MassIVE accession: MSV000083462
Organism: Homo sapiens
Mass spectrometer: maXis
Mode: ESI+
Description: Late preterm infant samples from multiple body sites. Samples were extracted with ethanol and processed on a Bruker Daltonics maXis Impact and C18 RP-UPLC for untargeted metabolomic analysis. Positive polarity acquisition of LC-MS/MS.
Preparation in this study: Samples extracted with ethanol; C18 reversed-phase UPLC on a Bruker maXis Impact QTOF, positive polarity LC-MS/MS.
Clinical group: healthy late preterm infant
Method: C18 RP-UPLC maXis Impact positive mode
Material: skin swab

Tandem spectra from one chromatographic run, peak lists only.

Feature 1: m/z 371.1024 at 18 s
127.0395: 23; 147.0383: 27; 161.0290: 35; 173.0287: 28; 183.0506: 51; 191.0383: 44; 192.0546: 100; 200.0439: 40; 203.0413: 19; 281.0695: 26

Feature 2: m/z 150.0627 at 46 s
77.0391: 9; 95.0499: 28; 99.0008: 4; 105.0348: 100; 106.0472: 7

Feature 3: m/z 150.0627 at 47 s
77.0398: 9; 78.0443: 4; 95.0496: 31; 105.0351: 100; 106.0452: 10

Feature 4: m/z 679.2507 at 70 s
337.1035: 56; 338.1078: 12; 365.1357: 100; 366.1384: 23; 367.1446: 3

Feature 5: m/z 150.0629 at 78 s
77.0393: 20; 78.0414: 4; 95.0495: 25; 96.0544: 5; 105.0344: 100; 106.0379: 9; 150.0632: 6

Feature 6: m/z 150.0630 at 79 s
77.0397: 22; 95.0504: 33; 105.0357: 100; 106.0398: 5

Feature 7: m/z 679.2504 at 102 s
337.1037: 51; 338.1056: 9; 339.1116: 2; 365.0623: 2; 365.1346: 100; 366.1371: 23; 367.1376: 2

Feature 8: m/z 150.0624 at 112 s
77.0398: 19; 95.0494: 30; 96.0521: 5; 105.0356: 100; 106.0388: 9

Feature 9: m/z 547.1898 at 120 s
233.0773: 11; 337.1029: 100; 338.1063: 21; 339.1101: 3; 407.0566: 2

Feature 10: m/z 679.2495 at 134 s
337.0461: 2; 337.1031: 69; 338.1055: 15; 365.1345: 100; 366.1373: 19; 367.1413: 3

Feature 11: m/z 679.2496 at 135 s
334.0942: 4; 337.1035: 64; 338.1065: 13; 365.1356: 100; 366.1381: 26; 367.1418: 3

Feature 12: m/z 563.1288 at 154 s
219.0188: 6; 237.0251: 7; 251.1245: 100; 252.1281: 8; 337.1017: 29; 403.0884: 9; 445.1011: 5; 517.1183: 14; 518.1223: 4; 535.1339: 5

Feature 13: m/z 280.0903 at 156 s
92.0503: 26; 108.0441: 56; 110.0596: 6; 122.0711: 9; 124.0866: 100; 125.0892: 8; 156.0110: 50; 186.0331: 16; 204.0433: 69; 213.1120: 19

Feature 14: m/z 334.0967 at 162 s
105.0341: 32; 106.0369: 3; 149.0596: 100; 150.0645: 9; 197.0089: 3; 215.0252: 4

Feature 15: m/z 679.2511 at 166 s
337.1047: 46; 338.1077: 10; 339.1110: 2; 365.1354: 100; 366.1399: 26; 367.1285: 2

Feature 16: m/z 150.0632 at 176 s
77.0405: 17; 95.0499: 34; 105.0352: 100; 106.0387: 8; 107.0530: 5

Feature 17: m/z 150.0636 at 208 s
77.0383: 9; 95.0489: 27; 105.0025: 4; 105.0354: 100; 106.0354: 5

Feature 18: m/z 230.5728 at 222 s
95.0499: 11; 105.0349: 93; 106.0387: 9; 149.0604: 47; 160.9919: 14; 163.0286: 8; 179.0031: 35; 197.0129: 74; 215.0237: 100; 216.0264: 8

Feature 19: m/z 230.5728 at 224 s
95.0502: 10; 105.0349: 100; 106.0373: 10; 149.0604: 45; 160.9922: 15; 163.0290: 9; 179.0030: 33; 197.0130: 63; 215.0240: 99; 216.0270: 8

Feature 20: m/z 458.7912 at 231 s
89.0594: 9; 105.0342: 7; 133.0872: 13; 215.0230: 7; 233.0799: 100; 234.0825: 19; 249.1458: 37; 251.1630: 71; 261.1074: 6; 285.0660: 8

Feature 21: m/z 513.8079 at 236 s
89.0599: 71; 133.0865: 100; 144.0786: 49; 166.0920: 26; 177.1145: 68; 215.0224: 22; 221.1404: 36; 233.0749: 52; 305.1373: 40

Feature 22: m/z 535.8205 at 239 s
89.0604: 57; 124.0804: 18; 133.0878: 100; 144.0787: 25; 177.1114: 45; 178.1162: 18; 215.0184: 18; 325.1275: 21; 337.1041: 48; 338.1158: 18

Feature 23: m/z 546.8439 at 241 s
133.0869: 5; 233.0796: 13; 337.1068: 100; 338.1082: 17; 339.1095: 2

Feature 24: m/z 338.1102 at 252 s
107.0487: 30; 197.0078: 18; 215.0258: 24; 285.0670: 23; 338.1112: 100

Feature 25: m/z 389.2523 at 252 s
105.0329: 4; 189.1112: 3; 215.0165: 3; 217.0817: 16; 221.1068: 3; 247.0845: 3; 258.1351: 4; 337.1134: 3; 389.2534: 100

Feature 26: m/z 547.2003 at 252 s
233.0816: 15; 337.1079: 100; 338.1089: 22; 339.1146: 4

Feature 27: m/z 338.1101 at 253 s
105.0342: 30; 141.0951: 20; 215.0254: 28; 219.0937: 17; 247.0860: 52; 338.1132: 100

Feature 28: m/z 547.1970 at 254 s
233.0796: 18; 337.1068: 100; 338.1098: 20; 339.1124: 4

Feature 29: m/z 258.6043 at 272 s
105.0345: 100; 106.0382: 7; 160.9932: 8; 163.0760: 39; 164.0792: 7; 179.0032: 19; 197.0133: 32; 215.0240: 56; 216.0277: 5; 233.0330: 3

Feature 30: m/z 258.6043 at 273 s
105.0347: 100; 106.0377: 10; 160.9927: 7; 163.0765: 33; 164.0809: 6; 179.0023: 11; 197.0128: 30; 198.0165: 4; 215.0237: 45; 216.0286: 4

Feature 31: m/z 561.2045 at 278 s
197.0137: 19; 215.0240: 38; 261.1118: 16; 295.0859: 40; 313.0969: 47; 314.1028: 8; 323.0831: 100; 324.0862: 15; 341.0931: 78; 342.0981: 11

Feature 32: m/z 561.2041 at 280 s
179.0028: 20; 197.0115: 23; 215.0249: 36; 261.1092: 26; 295.0866: 50; 313.0983: 64; 323.0825: 100; 324.0845: 15; 341.0927: 98; 342.0967: 13

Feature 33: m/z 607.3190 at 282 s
261.1101: 8; 287.1185: 7; 351.1862: 11; 365.1386: 14; 366.1409: 14; 369.1974: 58; 370.1996: 9; 387.2082: 100; 388.2103: 23; 607.3212: 8

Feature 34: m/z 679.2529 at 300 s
247.0850: 5; 285.1036: 5; 337.1053: 50; 338.1121: 17; 351.2164: 14; 352.2188: 5; 353.2277: 7; 365.1377: 100; 366.1395: 18; 367.1184: 8

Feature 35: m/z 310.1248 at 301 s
71.0153: 4; 100.0228: 11; 105.0719: 5; 116.0173: 35; 118.0330: 22; 166.9565: 100; 167.9595: 5; 184.9660: 6; 215.0234: 4; 293.2120: 5

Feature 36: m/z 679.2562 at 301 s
247.0856: 5; 332.1073: 4; 337.1067: 52; 338.1089: 14; 351.2194: 8; 353.2310: 6; 365.1383: 100; 366.1421: 22; 367.1212: 5; 387.2048: 5

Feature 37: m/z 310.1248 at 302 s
71.0135: 11; 100.0222: 12; 105.0357: 7; 116.0160: 27; 118.0340: 12; 149.0969: 7; 166.9574: 100; 168.9531: 6; 184.9666: 8; 235.0842: 8

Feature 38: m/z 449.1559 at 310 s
105.0343: 16; 149.0231: 17; 149.0621: 63; 150.0648: 10; 229.0677: 11; 337.0279: 100; 338.0318: 13; 393.0898: 67; 394.0928: 13; 447.2787: 12

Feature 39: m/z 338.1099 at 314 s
105.0345: 29; 175.0809: 21; 215.0238: 54; 336.1940: 21; 336.2213: 21; 338.1113: 100

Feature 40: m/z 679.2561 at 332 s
335.2237: 2; 337.1069: 45; 338.1100: 9; 339.1134: 2; 365.1375: 100; 366.1419: 23; 367.1480: 4; 385.1931: 2; 409.1674: 3

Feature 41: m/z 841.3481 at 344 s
279.1750: 4; 339.1939: 7; 340.2007: 4; 661.2935: 5; 721.3098: 17; 722.3143: 7; 781.3282: 40; 782.3277: 16; 783.3401: 5; 841.3527: 100

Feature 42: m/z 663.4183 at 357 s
247.0849: 20; 273.0990: 17; 337.1081: 18; 351.1821: 41; 353.2048: 14; 369.1956: 100; 370.2008: 20; 371.2130: 17; 387.2063: 39; 663.4170: 20

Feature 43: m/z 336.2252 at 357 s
105.0351: 83; 149.0586: 100; 150.0643: 75; 171.1198: 35; 197.0124: 72; 215.0234: 94; 267.0533: 34; 336.2208: 45

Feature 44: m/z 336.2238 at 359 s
105.0343: 91; 106.0381: 9; 149.0602: 100; 150.0635: 16; 160.9911: 11; 179.0024: 26; 197.0130: 48; 215.0235: 81; 267.0555: 8; 285.0646: 13

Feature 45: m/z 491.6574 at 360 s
105.0343: 28; 149.0603: 52; 215.0236: 10; 285.0658: 8; 334.0973: 100; 335.0999: 13; 371.0822: 12; 389.0926: 9; 475.1085: 29; 476.1122: 7

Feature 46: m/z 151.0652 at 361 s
77.0398: 20; 78.0441: 2; 95.0503: 32; 96.0535: 4; 105.0360: 100; 106.0384: 16; 149.0601: 18

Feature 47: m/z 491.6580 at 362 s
105.0345: 29; 149.0603: 52; 215.0233: 10; 285.0653: 9; 334.0974: 100; 335.1004: 12; 371.0818: 12; 389.0923: 8; 475.1094: 28; 476.1132: 7

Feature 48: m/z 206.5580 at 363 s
56.9690: 12; 77.0386: 15; 95.0503: 10; 105.0353: 100; 106.0390: 10; 150.9850: 25; 160.9911: 24; 168.9964: 11; 179.0020: 64; 197.0141: 100

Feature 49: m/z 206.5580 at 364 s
77.0400: 13; 95.0512: 12; 105.0353: 85; 106.0371: 8; 150.9846: 14; 160.9908: 21; 168.9948: 10; 179.0020: 37; 197.0130: 100; 198.0194: 11

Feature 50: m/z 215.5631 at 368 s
56.9683: 6; 77.0392: 11; 95.0512: 17; 105.0344: 95; 106.0369: 6; 117.0028: 8; 160.9912: 27; 179.0021: 43; 197.0130: 100; 198.0144: 8

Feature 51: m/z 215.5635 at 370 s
95.0506: 18; 105.0349: 100; 160.9926: 25; 179.0026: 50; 197.0116: 76; 198.0150: 12

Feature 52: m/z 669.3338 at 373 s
337.1053: 88; 338.1101: 16; 353.1036: 5; 355.2162: 27; 371.2118: 9; 373.2273: 100; 374.2292: 20; 391.2384: 43; 392.2430: 10; 669.3326: 17

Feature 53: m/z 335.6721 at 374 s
105.0348: 68; 106.0362: 9; 149.0607: 100; 150.0637: 47; 160.9906: 7; 179.0043: 11; 197.0134: 29; 215.0246: 52; 267.0559: 10; 285.0636: 15

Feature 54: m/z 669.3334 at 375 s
233.0783: 8; 337.1050: 100; 338.1089: 27; 355.2153: 22; 371.2097: 14; 373.2281: 83; 374.2295: 22; 391.2380: 33; 392.2405: 9; 669.3331: 23

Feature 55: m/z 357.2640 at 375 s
105.0345: 13; 163.0740: 13; 249.0663: 11; 267.0762: 5; 355.2153: 9; 355.2812: 9; 357.2637: 100

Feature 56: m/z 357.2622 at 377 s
105.0346: 5; 142.1586: 4; 149.0610: 7; 163.0764: 14; 174.9954: 3; 231.0558: 3; 249.0605: 8; 267.0753: 3; 355.2776: 4; 357.2643: 100

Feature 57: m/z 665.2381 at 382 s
337.1061: 76; 338.1118: 16; 351.1220: 100; 352.1252: 23; 353.1282: 3; 367.1813: 3; 373.2276: 2

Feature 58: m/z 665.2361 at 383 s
337.1055: 74; 338.1087: 18; 351.1212: 100; 352.1241: 22; 353.1308: 4; 353.1993: 2; 367.1828: 3; 663.4272: 5

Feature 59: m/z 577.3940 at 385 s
149.0578: 2; 233.0796: 2; 261.1105: 20; 262.1135: 4; 267.1558: 2; 337.1076: 43; 338.1090: 10; 365.1381: 7; 366.1492: 2; 577.3940: 100

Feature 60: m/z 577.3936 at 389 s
149.0570: 3; 261.1110: 31; 262.1189: 7; 275.1310: 3; 337.1050: 83; 338.1083: 14; 365.1397: 9; 366.1380: 3; 575.3234: 3; 577.3939: 100

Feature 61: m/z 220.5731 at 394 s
95.0492: 9; 105.0351: 55; 150.9861: 13; 160.9905: 17; 168.9932: 13; 179.0028: 28; 197.0118: 68; 215.0232: 100; 216.0262: 12; 219.0135: 6

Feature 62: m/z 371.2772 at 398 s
105.0345: 11; 215.0269: 8; 371.2787: 100

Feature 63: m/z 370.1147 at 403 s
105.0345: 100; 106.0384: 6; 163.0753: 42; 164.0804: 4; 209.0251: 4; 212.9844: 4; 253.0153: 8; 311.0556: 4; 317.0118: 3; 367.1417: 4

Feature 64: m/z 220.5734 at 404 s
77.0398: 8; 95.0499: 15; 105.0344: 79; 150.9854: 22; 160.9924: 16; 168.9951: 13; 179.0034: 35; 197.0130: 73; 215.0243: 100; 216.0257: 8

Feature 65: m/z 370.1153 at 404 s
95.0502: 5; 105.0344: 100; 106.0373: 6; 150.9830: 2; 163.0763: 42; 164.0781: 4; 209.0249: 4; 212.9860: 3; 253.0143: 10; 311.0577: 4

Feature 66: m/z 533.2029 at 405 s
105.0342: 90; 163.0759: 100; 215.0236: 17; 301.1104: 36; 362.1292: 99; 399.1131: 63; 400.1161: 15; 503.1398: 90; 504.1434: 30; 521.1501: 32

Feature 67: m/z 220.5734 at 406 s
95.0504: 18; 105.0350: 81; 106.0406: 7; 150.9834: 24; 160.9906: 19; 168.9975: 16; 179.0031: 36; 197.0127: 67; 212.9859: 7; 215.0227: 100

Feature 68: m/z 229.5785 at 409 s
56.9681: 3; 95.0497: 7; 105.0346: 54; 106.0387: 3; 160.9912: 11; 179.0025: 23; 197.0128: 49; 211.0288: 3; 215.0235: 100; 216.0259: 5

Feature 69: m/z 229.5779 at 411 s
77.0411: 5; 95.0486: 14; 105.0343: 53; 117.0022: 6; 160.9926: 19; 179.0007: 36; 197.0124: 66; 211.0255: 6; 215.0232: 100; 216.0260: 8

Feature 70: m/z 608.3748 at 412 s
89.0616: 44; 133.0872: 100; 144.0789: 46; 165.0942: 30; 166.0925: 29; 177.1142: 43; 247.2077: 55; 407.2083: 40; 451.2367: 43; 605.4274: 39

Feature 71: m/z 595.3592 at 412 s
89.0608: 8; 133.0870: 16; 144.0774: 7; 177.1136: 11; 247.2089: 11; 407.2103: 9; 451.2356: 9; 593.3492: 40; 593.6851: 35; 595.3546: 100

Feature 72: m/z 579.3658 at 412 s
89.0612: 46; 121.0665: 35; 133.0875: 100; 144.0781: 34; 166.0913: 27; 177.1144: 41; 247.2077: 54; 291.2356: 29; 407.2080: 36; 451.2337: 47

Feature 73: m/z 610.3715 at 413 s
133.0870: 18; 144.0789: 9; 177.1142: 9; 247.2077: 8; 407.2071: 9; 451.2344: 9; 608.0245: 41; 608.3584: 37; 608.6931: 17; 610.3632: 100

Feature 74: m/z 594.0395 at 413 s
89.0617: 53; 121.0654: 34; 133.0872: 100; 144.0795: 32; 177.1141: 61; 247.2065: 52; 291.2364: 33; 407.2070: 54; 451.2373: 40; 495.2628: 35

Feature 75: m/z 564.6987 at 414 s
89.0629: 40; 121.0680: 39; 133.0889: 67; 177.1175: 47; 247.2140: 52; 451.2438: 42; 495.2710: 33; 561.4114: 41; 561.5016: 100; 562.5084: 87

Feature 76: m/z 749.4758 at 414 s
89.0628: 3; 133.0895: 11; 144.0814: 3; 177.1167: 5; 247.2127: 7; 291.2404: 5; 746.4609: 6; 746.9642: 7; 747.4679: 4; 749.4683: 100

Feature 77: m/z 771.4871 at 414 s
89.0630: 4; 133.0893: 9; 144.0808: 4; 177.1166: 5; 247.2118: 7; 291.2393: 6; 768.4739: 7; 768.9793: 6; 769.4988: 3; 771.4816: 100

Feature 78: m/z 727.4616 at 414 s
89.0625: 4; 133.0901: 9; 144.0811: 3; 177.1176: 6; 247.2128: 7; 291.2391: 6; 724.4446: 6; 724.9501: 6; 725.4521: 3; 727.4544: 100

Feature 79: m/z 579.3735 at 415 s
89.0625: 52; 121.0675: 40; 133.0894: 100; 144.0812: 36; 177.1160: 49; 247.2122: 46; 291.2380: 26; 366.1509: 25; 407.2137: 41; 451.2473: 40

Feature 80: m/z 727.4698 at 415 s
89.0645: 4; 133.0914: 9; 177.1189: 5; 247.2153: 6; 291.2436: 4; 451.2484: 3; 724.4559: 6; 724.9583: 5; 725.4640: 3; 727.4644: 100

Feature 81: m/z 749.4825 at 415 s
89.0647: 4; 133.0909: 7; 144.0836: 3; 177.1195: 4; 247.2149: 4; 291.2434: 4; 746.4677: 6; 746.9774: 6; 747.4799: 3; 749.4778: 100

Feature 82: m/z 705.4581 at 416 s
133.0913: 7; 177.1192: 3; 247.2160: 4; 291.2432: 3; 365.1509: 100; 366.1548: 18; 702.4417: 5; 702.9426: 4; 703.4475: 2; 705.4503: 79

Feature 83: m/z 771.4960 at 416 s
133.0912: 9; 144.0833: 3; 177.1198: 5; 247.2149: 5; 291.2447: 5; 451.2486: 3; 768.4838: 6; 768.9891: 5; 769.5025: 4; 771.4920: 100

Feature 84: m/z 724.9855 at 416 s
89.0642: 39; 121.0700: 30; 133.0910: 100; 144.0830: 26; 166.0980: 32; 177.1191: 58; 247.2154: 76; 291.2436: 51; 407.2193: 22; 451.2479: 24

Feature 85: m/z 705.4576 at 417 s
133.0916: 6; 144.0839: 3; 177.1197: 4; 247.2159: 5; 291.2444: 4; 365.1524: 32; 366.1562: 6; 702.4431: 5; 702.9454: 5; 705.4534: 100

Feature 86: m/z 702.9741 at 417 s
89.0643: 17; 133.0916: 52; 144.0834: 20; 166.0964: 16; 177.1200: 30; 247.2162: 35; 291.2457: 25; 365.1524: 100; 451.2509: 14; 495.2791: 14

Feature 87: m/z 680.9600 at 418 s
89.0643: 12; 133.0917: 30; 144.0830: 12; 166.0971: 8; 177.1198: 17; 247.2167: 23; 291.2439: 15; 337.1199: 37; 365.1523: 100; 366.1561: 23

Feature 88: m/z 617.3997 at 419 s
89.0645: 2; 121.0704: 2; 133.0921: 6; 247.2160: 3; 291.2440: 2; 540.0284: 3; 614.3874: 9; 614.8881: 7; 615.3912: 4; 617.3956: 100

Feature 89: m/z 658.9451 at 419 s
89.0643: 41; 121.0706: 37; 133.0914: 100; 144.0832: 33; 177.1192: 53; 247.2166: 58; 291.2439: 33; 365.1515: 36; 407.2217: 24; 451.2493: 25

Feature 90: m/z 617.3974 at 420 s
89.0641: 3; 121.0698: 3; 133.0917: 5; 177.1198: 3; 247.2157: 4; 540.0285: 4; 614.3860: 9; 614.8882: 6; 615.3887: 4; 617.3953: 100

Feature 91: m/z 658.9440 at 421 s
89.0650: 44; 121.0700: 36; 133.0913: 100; 144.0836: 33; 166.0960: 33; 177.1191: 46; 247.2167: 80; 291.2430: 54; 365.1514: 70; 451.2487: 31

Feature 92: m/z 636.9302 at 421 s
89.0639: 75; 121.0684: 46; 133.0917: 100; 144.0832: 51; 166.0971: 44; 177.1197: 65; 247.2146: 91; 291.2433: 70; 337.1185: 59; 451.2477: 30

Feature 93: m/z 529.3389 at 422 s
89.0638: 5; 121.0699: 4; 133.0911: 5; 177.1172: 2; 247.2155: 4; 407.2178: 2; 526.3304: 12; 526.8308: 9; 527.3307: 4; 529.3373: 100

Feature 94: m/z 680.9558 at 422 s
121.0700: 5; 133.0911: 16; 166.0971: 5; 177.1194: 8; 247.2147: 10; 291.2416: 9; 337.1179: 43; 338.1227: 7; 365.1506: 100; 366.1549: 21

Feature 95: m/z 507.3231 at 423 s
89.0633: 5; 121.0684: 7; 133.0909: 6; 147.0880: 3; 177.1193: 3; 247.2151: 3; 504.3145: 10; 504.8176: 9; 505.3116: 17; 507.3239: 100

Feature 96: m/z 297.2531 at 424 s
95.0898: 15; 109.1061: 22; 121.1056: 11; 135.1218: 11; 153.1342: 12; 158.1963: 18; 169.1650: 24; 183.1445: 100; 186.2286: 33; 251.2448: 11

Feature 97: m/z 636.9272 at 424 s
89.0634: 29; 121.0695: 20; 133.0905: 55; 166.0971: 20; 177.1196: 24; 247.2141: 57; 291.2437: 43; 337.1171: 100; 338.1200: 49; 633.4400: 33

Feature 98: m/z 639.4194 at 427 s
89.0634: 2; 121.0679: 1; 133.0903: 3; 177.1179: 3; 184.0772: 2; 247.2144: 2; 636.3965: 3; 636.8949: 2; 637.3982: 2; 639.4202: 100

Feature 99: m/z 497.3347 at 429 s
89.0618: 3; 133.0906: 4; 415.1929: 3; 433.2054: 5; 451.2188: 5; 494.3252: 12; 494.8307: 7; 495.3015: 5; 495.3346: 5; 497.3334: 100

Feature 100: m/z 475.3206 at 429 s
89.0632: 6; 133.0903: 5; 277.1060: 3; 433.2059: 6; 449.1809: 5; 451.2193: 4; 472.3127: 9; 472.8180: 10; 473.3587: 84; 475.3191: 100
